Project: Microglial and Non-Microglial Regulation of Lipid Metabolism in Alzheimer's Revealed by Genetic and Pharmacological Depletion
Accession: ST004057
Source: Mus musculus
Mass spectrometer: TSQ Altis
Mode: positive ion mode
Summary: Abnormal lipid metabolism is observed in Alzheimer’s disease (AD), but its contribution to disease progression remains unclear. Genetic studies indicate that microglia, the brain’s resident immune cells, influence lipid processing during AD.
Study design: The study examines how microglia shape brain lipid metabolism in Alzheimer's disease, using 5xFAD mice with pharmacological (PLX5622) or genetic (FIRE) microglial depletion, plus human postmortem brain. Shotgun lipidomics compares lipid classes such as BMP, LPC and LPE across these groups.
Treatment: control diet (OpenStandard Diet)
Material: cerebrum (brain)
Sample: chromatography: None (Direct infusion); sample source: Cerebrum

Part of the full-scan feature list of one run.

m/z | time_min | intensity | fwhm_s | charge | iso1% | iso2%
571.6 | 0.07 | 7.0e5 | 4 | - | - | -
911.6 | 0.07 | 2.9e5 | 22 | - | - | -
712.4 | 0.08 | 1.6e6 | 4 | 1 | 66 | -
576.4 | 0.08 | 1.1e6 | 4 | - | - | -
892.6 | 0.08 | 7.5e5 | 4 | - | - | -
585.5 | 0.08 | 6.9e5 | 4 | - | - | -
580.9 | 0.08 | 4.7e5 | 8 | - | - | -
891.8 | 0.08 | 3.4e5 | 3 | - | - | -
672.3 | 0.10 | 8.5e5 | 4 | - | - | -
827.0 | 0.10 | 5.8e5 | 6 | - | - | -
941.6 | 0.10 | 2.7e5 | 10 | - | - | -
867.8 | 0.10 | 2.4e5 | 5 | - | - | -
513.6 | 0.12 | 8.7e5 | 4 | - | - | -
853.5 | 0.12 | 7.2e5 | 5 | - | - | -
991.2 | 0.12 | 2.8e5 | 7 | - | - | -
857.6 | 0.13 | 8.2e5 | 5 | - | - | -
633.6 | 0.13 | 5.8e5 | 12 | - | - | -
993.5 | 0.13 | 4.7e5 | 4 | - | - | -
861.0 | 0.13 | 4.0e5 | 8 | - | - | -
829.6 | 0.15 | 1.0e6 | 4 | - | - | -
664.5 | 0.15 | 8.0e5 | 4 | - | - | -
558.0 | 0.15 | 7.7e5 | 6 | - | - | -
877.6 | 0.15 | 7.5e5 | 4 | - | - | -
665.5 | 0.15 | 7.5e5 | 6 | - | - | -
667.1 | 0.15 | 6.7e5 | 8 | - | - | -
558.6 | 0.15 | 4.6e5 | 7 | - | - | -
643.6 | 0.15 | 2.4e5 | 12 | - | - | -
595.9 | 0.17 | 5.9e5 | 4 | - | - | -
943.3 | 0.17 | 3.3e5 | 8 | 1 | 50 | -
716.3 | 0.17 | 2.9e5 | 8 | - | - | -
557.2 | 0.17 | 2.8e5 | 57 | - | - | -
651.7 | 0.18 | 3.6e5 | 30 | - | - | -
541.8 | 0.18 | 2.4e5 | 25 | - | - | -
557.5 | 0.18 | 2.4e5 | 13 | - | - | -
711.1 | 0.20 | 6.2e5 | 9 | - | - | -
543.2 | 0.23 | 3.1e5 | 8 | - | - | -
522.4 | 0.25 | 1.2e6 | 7 | - | - | -
613.6 | 0.25 | 3.5e5 | 19 | - | - | -
575.1 | 0.25 | 3.1e5 | 14 | - | - | -
511.9 | 0.27 | 7.7e5 | 4 | - | - | -
